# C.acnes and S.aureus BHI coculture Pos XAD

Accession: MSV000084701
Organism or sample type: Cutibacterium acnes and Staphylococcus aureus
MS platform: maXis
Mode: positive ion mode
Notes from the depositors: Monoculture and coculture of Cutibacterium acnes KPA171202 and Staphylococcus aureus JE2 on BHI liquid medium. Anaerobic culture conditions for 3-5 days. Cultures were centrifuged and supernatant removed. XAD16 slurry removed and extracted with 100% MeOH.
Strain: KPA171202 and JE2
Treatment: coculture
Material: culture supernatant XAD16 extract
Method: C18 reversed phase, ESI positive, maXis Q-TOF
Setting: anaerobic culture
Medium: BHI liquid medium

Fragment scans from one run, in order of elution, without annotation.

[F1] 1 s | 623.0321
623.0315 (98)
558.0175 (33)
541.0071 (12)
540.0063 (100)
477.9893 (38)
475.9940 (26)
457.9825 (6)
455.9879 (19)
415.9722 (13)
413.9756 (15)
395.9648 (4)
393.9700 (22)
353.9544 (5)
351.9594 (9)
333.9481 (4)
331.9527 (12)
329.9575 (4)
289.9433 (7)

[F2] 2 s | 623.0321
623.0327 (100)
558.0161 (34)
541.0102 (10)
540.0056 (97)
478.9850 (4)
477.9887 (39)
475.9940 (24)
457.9834 (7)
455.9860 (18)
415.9708 (14)
413.9769 (13)
395.9657 (4)
393.9693 (22)
373.9631 (5)
353.9546 (5)
351.9604 (8)
331.9549 (12)
289.9433 (6)

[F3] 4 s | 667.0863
624.0366 (5)
623.0330 (15)
622.0278 (100)
558.0124 (2)
543.6168 (2)
540.0111 (15)
476.0054 (3)
393.9943 (2)
393.9644 (2)
194.0967 (2)
191.0720 (2)

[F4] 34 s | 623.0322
623.0316 (100)
559.0179 (5)
558.0177 (34)
541.0087 (10)
540.0055 (95)
477.9901 (39)
475.9914 (21)
457.9819 (6)
455.9853 (17)
415.9728 (13)
413.9747 (15)
395.9628 (5)
393.9709 (23)
353.9543 (5)
351.9591 (8)
333.9499 (5)
331.9511 (11)
289.9416 (6)

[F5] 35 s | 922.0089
922.0112 (100)
677.9596 (5)
535.1735 (5)
314.0753 (5)
280.8358 (5)
219.1068 (6)
173.0322 (5)

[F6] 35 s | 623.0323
623.0323 (100)
558.0168 (35)
541.0099 (14)
540.0066 (99)
478.9857 (5)
477.9887 (39)
475.9933 (24)
457.9834 (7)
455.9875 (20)
415.9727 (16)
413.9762 (16)
395.9653 (5)
393.9703 (24)
353.9558 (5)
351.9602 (7)
331.9514 (13)
329.9589 (5)
289.9419 (6)

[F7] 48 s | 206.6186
204.1219 (3)
195.0836 (4)
181.1042 (4)
176.1141 (5)
175.0935 (5)
163.1263 (4)
156.0702 (5)
155.0886 (5)
150.0601 (6)
147.1123 (3)
140.0831 (3)
130.0482 (12)
129.0978 (4)
113.1143 (3)
111.0709 (11)
110.0687 (100)
110.0485 (4)
95.0583 (4)

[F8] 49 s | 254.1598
254.1619 (4)
249.1333 (21)
235.1184 (10)
232.1264 (7)
231.1232 (42)
221.1375 (8)
203.1272 (3)
195.1127 (4)
183.1487 (12)
177.1187 (5)
176.1180 (15)
166.0587 (5)
156.0757 (64)
129.1004 (21)
112.0864 (7)
111.0738 (6)
110.0700 (100)
95.0576 (4)

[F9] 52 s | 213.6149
211.1185 (11)
207.1232 (7)
187.0939 (4)
185.1017 (7)
169.0978 (4)
167.0918 (3)
166.0644 (4)
162.1022 (13)
156.0738 (29)
143.0785 (4)
129.1386 (5)
129.1022 (5)
115.0840 (6)
113.1131 (3)
112.1086 (8)
112.0923 (5)
111.0712 (6)
110.0698 (100)

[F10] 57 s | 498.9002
497.3035 (2)
432.2570 (3)
430.1992 (4)
427.1396 (1)
363.1629 (1)
362.9222 (2)
360.1658 (1)
359.1634 (3)
227.9533 (3)
226.9506 (93)
226.0549 (2)
200.0415 (4)
192.0804 (2)
191.0754 (16)
177.0596 (4)
159.9682 (2)
158.9628 (100)

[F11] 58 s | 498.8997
432.2600 (10)
431.1815 (5)
430.1996 (28)
416.1853 (5)
370.1200 (5)
363.1617 (8)
357.0751 (7)
345.1539 (8)
305.0811 (5)
273.0907 (6)
226.9495 (59)
214.0077 (5)
200.0357 (10)
191.0735 (30)
177.0562 (9)
159.9652 (6)
158.9620 (100)
157.1103 (5)

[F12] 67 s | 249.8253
238.1636 (11)
237.1337 (9)
232.1260 (18)
231.1223 (100)
229.1532 (20)
226.1557 (8)
221.1383 (11)
209.1373 (10)
205.1060 (15)
195.1118 (15)
194.1278 (8)
183.1484 (10)
176.1166 (24)
162.1019 (8)
136.0599 (13)
129.0999 (16)
112.0849 (18)
110.0696 (48)

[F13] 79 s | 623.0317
623.0326 (100)
558.0167 (33)
541.0088 (11)
540.0056 (93)
477.9899 (36)
475.9944 (18)
457.9849 (7)
455.9851 (16)
415.9717 (12)
413.9761 (12)
393.9703 (18)
373.9607 (5)
353.9544 (5)
351.9586 (6)
331.9512 (10)
329.9576 (4)
291.9364 (5)
289.9418 (5)

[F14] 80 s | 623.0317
623.0328 (99)
558.0160 (31)
541.0070 (11)
540.0057 (100)
478.9868 (5)
477.9889 (39)
475.9920 (25)
457.9796 (7)
455.9856 (24)
415.9715 (16)
413.9752 (16)
395.9647 (5)
393.9694 (23)
351.9599 (10)
331.9526 (13)
329.9576 (6)
291.9371 (5)
289.9414 (8)

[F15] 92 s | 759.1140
624.0347 (1)
623.0302 (13)
622.0283 (100)
540.0030 (3)
477.9947 (2)
140.0285 (1)
139.0957 (2)
138.0888 (8)
122.0664 (2)
121.0627 (30)

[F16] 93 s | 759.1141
624.0511 (2)
623.0331 (13)
622.0294 (100)
540.0085 (3)
353.9558 (1)
284.0866 (1)
139.0927 (2)
138.0883 (6)
122.0667 (6)
121.0629 (38)

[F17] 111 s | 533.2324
533.2325 (100)
476.2033 (2)
464.2005 (2)
463.1989 (10)
462.1938 (48)
416.1805 (1)
405.1772 (1)
379.1623 (1)
365.1444 (6)
347.1297 (2)
319.1376 (6)
308.1199 (2)
244.1306 (2)
217.0840 (1)
197.1022 (1)
188.1062 (1)
187.1073 (1)
129.1002 (1)

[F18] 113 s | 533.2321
533.2333 (100)
515.2191 (2)
476.2144 (2)
463.1953 (8)
462.1964 (45)
461.2110 (2)
444.1866 (2)
418.2164 (2)
379.1567 (3)
365.1460 (6)
347.1336 (3)
319.1380 (7)
308.1163 (2)
228.1290 (2)
228.0948 (2)
187.1028 (3)
171.0762 (1)
127.0855 (1)

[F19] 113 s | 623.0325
623.0317 (100)
559.0148 (5)
558.0147 (31)
541.0073 (14)
540.0062 (96)
478.9887 (5)
477.9885 (39)
475.9918 (18)
457.9816 (5)
455.9852 (17)
415.9716 (13)
413.9760 (12)
393.9690 (24)
351.9586 (6)
331.9533 (8)
292.9236 (5)
289.9429 (6)
269.9359 (4)

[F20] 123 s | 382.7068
311.1798 (27)
268.1319 (13)
254.1582 (32)
231.1225 (36)
225.0959 (36)
221.0869 (14)
212.1392 (14)
195.1109 (19)
194.1277 (15)
187.1066 (100)
183.1507 (19)
171.0768 (13)
156.0762 (31)
155.0800 (23)
152.1408 (14)
129.0993 (23)
127.0851 (18)
110.0688 (52)

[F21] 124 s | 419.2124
384.1966 (37)
357.1712 (12)
327.1710 (10)
320.1277 (12)
268.1260 (14)
263.1049 (27)
244.1306 (13)
214.1254 (29)
203.0991 (13)
199.1057 (13)
197.1051 (37)
187.1062 (100)
171.0737 (19)
155.0790 (22)
136.0719 (11)
129.1024 (23)
127.0848 (24)
110.0712 (12)

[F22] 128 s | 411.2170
409.2058 (100)
377.1653 (27)
365.1789 (37)
339.1723 (11)
338.1703 (30)
294.1448 (27)
262.1409 (35)
244.1292 (16)
226.1199 (14)
209.0885 (9)
197.1638 (17)
187.1069 (21)
173.1273 (19)
155.0808 (16)
147.1118 (22)
136.0762 (14)
129.1007 (34)
127.0849 (13)

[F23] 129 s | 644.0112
644.0170 (28)
642.3107 (18)
580.3140 (14)
488.1934 (17)
487.2210 (28)
486.2175 (100)
457.2053 (31)
373.1731 (35)
330.1103 (24)
268.1296 (21)
244.1648 (16)
244.1282 (20)
227.1009 (23)
203.0993 (36)
175.1164 (24)
171.0753 (41)
155.0802 (25)
143.0816 (17)

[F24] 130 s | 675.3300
675.3315 (100)
659.3064 (5)
658.3038 (15)
547.2946 (3)
546.2849 (9)
529.2636 (3)
528.2751 (4)
511.2466 (3)
500.2833 (3)
286.1495 (4)
269.1244 (7)
259.0906 (3)
243.1314 (3)
242.1309 (2)
241.1282 (12)
227.1063 (4)
215.1401 (2)
157.1073 (3)

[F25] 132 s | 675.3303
675.3303 (100)
659.3047 (4)
658.3055 (12)
547.2881 (2)
546.2876 (11)
529.2608 (3)
528.2750 (4)
511.2501 (3)
382.2066 (2)
286.1504 (3)
269.1221 (7)
243.1302 (3)
242.1294 (2)
241.1291 (11)
227.1000 (3)
226.1191 (2)
199.1043 (2)
157.1078 (3)

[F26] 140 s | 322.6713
304.1627 (21)
300.1198 (17)
287.1346 (9)
269.1233 (14)
238.1193 (7)
227.1017 (7)
187.0712 (21)
176.1194 (8)
175.1178 (85)
171.0755 (43)
159.0757 (23)
158.0918 (30)
144.1186 (8)
143.1162 (100)
143.0812 (30)
141.0627 (8)
116.0684 (14)
112.0850 (7)

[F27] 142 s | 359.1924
261.1449 (8)
260.1952 (4)
241.1308 (3)
215.1384 (4)
211.1415 (7)
190.0893 (9)
189.0858 (100)
184.1528 (6)
183.1478 (37)
171.0753 (3)
148.0591 (7)
143.1166 (15)
141.1022 (3)
136.0734 (3)
130.0455 (3)
129.1005 (11)
127.0493 (3)
118.0830 (3)

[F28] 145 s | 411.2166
368.2031 (18)
363.1803 (8)
357.1742 (8)
340.2126 (8)
311.1808 (15)
294.1536 (7)
268.1268 (6)
245.1275 (6)
244.1297 (13)
233.1316 (8)
228.1328 (10)
219.1321 (7)
188.1095 (9)
187.1057 (100)
155.0804 (13)
136.0723 (6)
129.0990 (7)
127.0856 (8)

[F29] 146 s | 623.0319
623.0322 (100)
559.0192 (5)
558.0173 (28)
541.0096 (10)
540.0057 (93)
478.9854 (5)
477.9886 (33)
475.9919 (18)
457.9808 (4)
455.9861 (19)
415.9716 (11)
413.9774 (13)
395.9633 (5)
393.9697 (20)
351.9584 (7)
331.9513 (11)
311.9510 (4)
289.9436 (6)

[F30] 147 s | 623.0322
623.0314 (100)
559.0213 (5)
558.0170 (29)
541.0060 (11)
540.0055 (87)
477.9869 (33)
475.9936 (18)
457.9814 (7)
455.9874 (19)
415.9735 (13)
413.9767 (14)
395.9657 (5)
393.9697 (18)
353.9543 (6)
351.9641 (5)
331.9523 (11)
309.9526 (5)
289.9443 (8)

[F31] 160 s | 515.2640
515.2615 (15)
478.2393 (7)
395.2093 (8)
277.0855 (10)
270.1068 (7)
266.1632 (24)
248.1519 (10)
245.1648 (11)
245.1244 (7)
244.1648 (100)
244.1269 (14)
237.1101 (10)
226.1543 (22)
217.1323 (16)
155.0884 (7)
147.1127 (16)
129.1007 (27)
110.0698 (49)

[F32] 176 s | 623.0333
623.0325 (92)
558.0182 (31)
541.0084 (12)
540.0059 (100)
477.9891 (37)
475.9933 (19)
455.9872 (21)
415.9682 (14)
413.9785 (9)
393.9701 (24)
353.9549 (6)
351.9564 (9)
331.9510 (11)
289.9398 (7)
259.0928 (7)
241.0812 (8)
197.1265 (7)
181.0958 (7)

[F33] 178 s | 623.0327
623.0319 (100)
621.2901 (5)
558.0159 (26)
541.0106 (11)
540.0067 (95)
477.9887 (36)
475.9949 (17)
455.9846 (14)
415.9727 (14)
413.9762 (10)
393.9709 (16)
351.9644 (7)
331.9539 (8)
289.9436 (7)
259.0920 (6)
231.0960 (6)
197.1275 (7)
181.0931 (6)

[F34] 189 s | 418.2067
418.2034 (19)
388.1786 (32)
287.1490 (20)
286.1496 (91)
251.1049 (24)
209.0952 (17)
203.0988 (20)
202.1170 (33)
187.1437 (19)
185.0917 (41)
181.0945 (26)
173.0908 (100)
171.0774 (17)
155.0816 (22)
150.0549 (18)
145.0903 (22)
136.0736 (19)
129.1001 (29)

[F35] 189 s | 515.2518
313.1483 (13)
303.1368 (19)
302.1356 (94)
271.1928 (22)
270.1928 (100)
263.1024 (11)
244.1647 (16)
244.1292 (19)
231.1229 (23)
211.1424 (45)
205.0814 (19)
186.1223 (37)
171.0763 (20)
155.0798 (47)
141.1027 (14)
129.0994 (34)
127.0836 (24)
110.0705 (36)

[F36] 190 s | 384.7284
382.2544 (22)
286.1498 (18)
271.1843 (18)
270.1915 (25)
254.1588 (18)
244.1259 (15)
238.1674 (13)
231.1218 (82)
227.1006 (27)
212.1402 (13)
211.1485 (16)
187.1055 (18)
183.1483 (26)
173.1280 (20)
147.0721 (14)
129.1004 (32)
112.0863 (15)
110.0696 (100)

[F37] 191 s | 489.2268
373.1711 (21)
372.1849 (20)
304.1490 (39)
262.1414 (26)
245.0760 (37)
242.1868 (44)
231.1002 (16)
227.0641 (13)
217.0842 (17)
215.1397 (15)
207.0916 (17)
204.1029 (15)
203.1017 (100)
186.0940 (14)
185.0903 (34)
140.0681 (29)
129.1018 (22)
101.0709 (23)

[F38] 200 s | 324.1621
273.1356 (13)
272.1335 (100)
271.1483 (6)
269.1258 (3)
255.1074 (6)
254.1252 (4)
229.1557 (10)
213.0861 (9)
210.0886 (4)
200.1495 (6)
183.1483 (10)
183.1240 (3)
178.0893 (5)
175.1169 (5)
129.1007 (4)
120.0788 (5)
112.0852 (8)
110.0692 (5)

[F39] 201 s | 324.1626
273.1363 (10)
272.1341 (100)
271.1494 (6)
255.1076 (7)
254.1256 (4)
245.1448 (3)
229.1529 (10)
227.1114 (3)
213.0851 (9)
212.1008 (3)
210.0889 (5)
200.1486 (9)
183.1482 (8)
183.1229 (3)
178.0897 (5)
157.1083 (3)
120.0780 (4)
112.0854 (6)

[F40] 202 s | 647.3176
647.3181 (65)
632.2935 (3)
630.2917 (4)
585.3239 (6)
584.3203 (29)
583.3190 (100)
567.2926 (5)
566.2936 (18)
556.2937 (8)
470.2352 (11)
355.1689 (4)
338.1447 (4)
327.1762 (3)
272.1322 (11)
255.1084 (8)
244.1400 (15)
229.1544 (9)
227.1133 (4)

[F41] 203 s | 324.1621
292.1617 (3)
273.1370 (14)
272.1335 (100)
271.1489 (5)
269.1599 (4)
255.1073 (6)
254.1230 (3)
229.1532 (9)
227.1122 (3)
213.0852 (8)
210.0885 (8)
200.1489 (8)
195.0751 (2)
183.1464 (7)
183.1225 (3)
178.0884 (6)
169.0841 (3)
112.0860 (4)

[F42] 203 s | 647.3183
647.3175 (76)
632.2996 (3)
630.2931 (3)
585.3224 (5)
584.3224 (27)
583.3195 (100)
567.2966 (5)
566.2922 (14)
556.2949 (7)
534.2374 (3)
470.2353 (8)
355.1722 (3)
272.1351 (10)
255.1082 (8)
244.1390 (17)
229.1531 (11)
227.1122 (8)
157.1070 (3)

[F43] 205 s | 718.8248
718.8240 (56)
716.8617 (9)
682.3184 (13)
681.3220 (22)
655.7930 (19)
655.2979 (61)
654.7970 (100)
628.2664 (12)
511.2489 (25)
462.2212 (14)
428.1764 (11)
415.1463 (23)
414.1970 (21)
300.1159 (38)
244.1261 (40)
171.0751 (33)
155.0812 (9)
127.0851 (14)

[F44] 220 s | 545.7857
545.7847 (14)
456.2439 (4)
402.2273 (5)
374.1741 (8)
373.1709 (34)
368.2029 (6)
367.1938 (8)
366.6927 (16)
311.1813 (8)
261.1263 (8)
260.1227 (61)
242.1129 (22)
204.1035 (9)
203.1014 (100)
171.0755 (7)
169.1330 (5)
155.0799 (36)
127.0851 (21)

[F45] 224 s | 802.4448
802.4449 (63)
603.3134 (4)
560.3242 (6)
559.3228 (18)
531.3290 (5)
505.2454 (9)
504.2433 (32)
407.1915 (7)
396.2592 (4)
299.2055 (10)
281.1953 (4)
261.1220 (8)
245.1312 (11)
244.1277 (100)
233.1268 (5)
183.1477 (3)
181.1325 (3)
147.0753 (5)

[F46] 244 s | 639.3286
639.3304 (12)
613.3152 (12)
612.3109 (40)
555.2889 (20)
497.7653 (17)
497.2648 (57)
496.7617 (100)
438.2334 (9)
412.2289 (11)
411.7283 (22)
381.2128 (9)
353.2180 (14)
314.1702 (42)
258.1439 (9)
244.1281 (12)
217.1174 (20)
183.1475 (14)
171.0756 (16)

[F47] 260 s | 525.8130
524.3086 (5)
344.1999 (14)
343.1967 (100)
336.1546 (16)
268.1653 (26)
262.1263 (5)
261.1229 (6)
246.1439 (7)
240.1695 (10)
229.1539 (6)
211.1421 (5)
189.1221 (9)
183.1476 (9)
171.1115 (5)
171.0754 (6)
157.1328 (5)
155.0804 (33)
129.1006 (4)

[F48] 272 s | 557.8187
427.2522 (28)
426.7505 (53)
366.2196 (11)
365.2166 (51)
338.2241 (12)
337.2213 (60)
304.6913 (14)
263.1375 (27)
252.1312 (16)
245.1271 (48)
244.1640 (53)
236.1457 (15)
235.1424 (97)
218.1351 (16)
217.1319 (100)
183.1472 (19)
155.0794 (14)
136.0735 (89)

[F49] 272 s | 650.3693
581.3303 (7)
468.2443 (10)
428.2139 (9)
427.2545 (7)
391.2312 (5)
339.2019 (4)
331.1601 (4)
329.1820 (5)
326.2062 (4)
323.1708 (6)
244.1284 (7)
231.1157 (11)
230.1125 (100)
226.1176 (11)
215.1389 (6)
213.0858 (10)
211.1432 (5)
183.1483 (4)

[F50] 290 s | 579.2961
534.2217 (7)
337.2212 (6)
326.2068 (8)
320.1590 (9)
287.1334 (15)
263.1371 (6)
251.1487 (9)
245.1253 (6)
230.1558 (16)
229.1531 (100)
223.1530 (6)
217.1327 (8)
213.1578 (12)
212.1017 (11)
211.1437 (11)
185.1628 (23)
183.1467 (12)
155.0804 (9)

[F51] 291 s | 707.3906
578.3568 (9)
577.3529 (36)
576.3495 (100)
461.2833 (17)
439.2922 (8)
425.2763 (12)
376.1882 (8)
327.2103 (13)
326.2049 (57)
252.1500 (9)
251.1499 (46)
229.1532 (22)
223.1536 (17)
214.1172 (16)
211.1432 (43)
186.1222 (47)
183.1487 (12)
116.0688 (12)

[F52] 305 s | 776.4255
726.4217 (14)
725.4194 (34)
708.4086 (7)
707.4098 (15)
627.3505 (5)
626.3511 (11)
608.3383 (4)
584.3270 (10)
583.3245 (28)
496.3106 (4)
455.2648 (5)
395.2653 (7)
355.1617 (4)
331.1607 (11)
296.1957 (7)
246.1158 (11)
245.1124 (100)
230.1130 (11)

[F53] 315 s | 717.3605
589.3045 (8)
588.3012 (24)
583.3235 (4)
491.2505 (7)
345.1841 (16)
344.1804 (100)
326.1702 (5)
286.1751 (6)
247.1284 (6)
245.1274 (20)
230.1142 (4)
229.1535 (9)
229.1170 (9)
227.1018 (33)
217.1323 (16)
211.1433 (4)
199.1068 (13)
183.1475 (5)

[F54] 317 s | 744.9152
686.3981 (13)
625.3787 (12)
624.8787 (13)
607.3094 (10)
551.2900 (7)
550.2863 (22)
526.8149 (8)
438.2055 (16)
437.2025 (65)
410.2104 (9)
409.2076 (36)
339.1367 (6)
338.1337 (33)
310.2119 (6)
230.1567 (13)
229.1536 (100)
197.1273 (11)
169.1324 (38)

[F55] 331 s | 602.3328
474.2772 (2)
473.2732 (7)
377.2223 (1)
376.2223 (4)
266.1486 (3)
262.1186 (2)
246.1297 (2)
245.1273 (10)
244.1281 (2)
230.1569 (13)
229.1532 (100)
218.1363 (2)
217.1325 (16)
211.1431 (3)
183.1479 (6)
136.0742 (3)
130.0640 (4)
120.0794 (2)

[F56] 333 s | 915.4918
915.4955 (6)
628.3527 (9)
627.3492 (29)
583.3228 (7)
533.2753 (8)
399.2014 (9)
386.2060 (13)
384.2306 (21)
383.2274 (100)
342.1794 (4)
290.1563 (7)
289.1536 (34)
286.1756 (9)
274.0915 (6)
261.1587 (17)
245.1169 (13)
229.1534 (24)
217.1314 (8)

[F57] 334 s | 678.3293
648.3078 (5)
647.3029 (16)
535.2223 (6)
534.2189 (25)
516.2092 (7)
441.2507 (7)
440.2502 (24)
314.1493 (6)
270.1078 (10)
245.1140 (7)
244.1283 (8)
242.1129 (5)
230.1558 (12)
229.1539 (100)
212.1024 (19)
199.0702 (19)
185.0903 (6)
167.0810 (8)

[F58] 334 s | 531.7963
426.2721 (6)
409.2452 (9)
391.2335 (8)
316.1857 (5)
308.1942 (12)
275.1750 (27)
272.1577 (5)
270.1486 (5)
230.1579 (7)
230.1141 (5)
229.1540 (64)
216.1408 (9)
215.1382 (100)
211.1430 (8)
183.1470 (6)
183.1119 (18)
169.1325 (7)
112.1100 (7)

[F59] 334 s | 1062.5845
854.4852 (10)
853.4905 (43)
852.4851 (84)
849.4559 (15)
848.4536 (34)
639.3564 (32)
638.3518 (100)
620.3438 (19)
619.3436 (10)
610.3571 (10)
537.3036 (29)
519.2960 (21)
409.2433 (32)
391.2333 (11)
308.1963 (18)
245.1142 (16)
229.1544 (11)
215.1372 (19)

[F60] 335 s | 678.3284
648.3062 (6)
647.3029 (14)
583.3207 (9)
535.2234 (8)
534.2182 (24)
516.2111 (8)
440.2500 (21)
270.1082 (9)
246.1178 (7)
245.1133 (50)
244.1279 (16)
230.1565 (11)
229.1533 (100)
212.1019 (19)
199.0701 (20)
185.0910 (6)
167.0804 (7)
130.0636 (6)
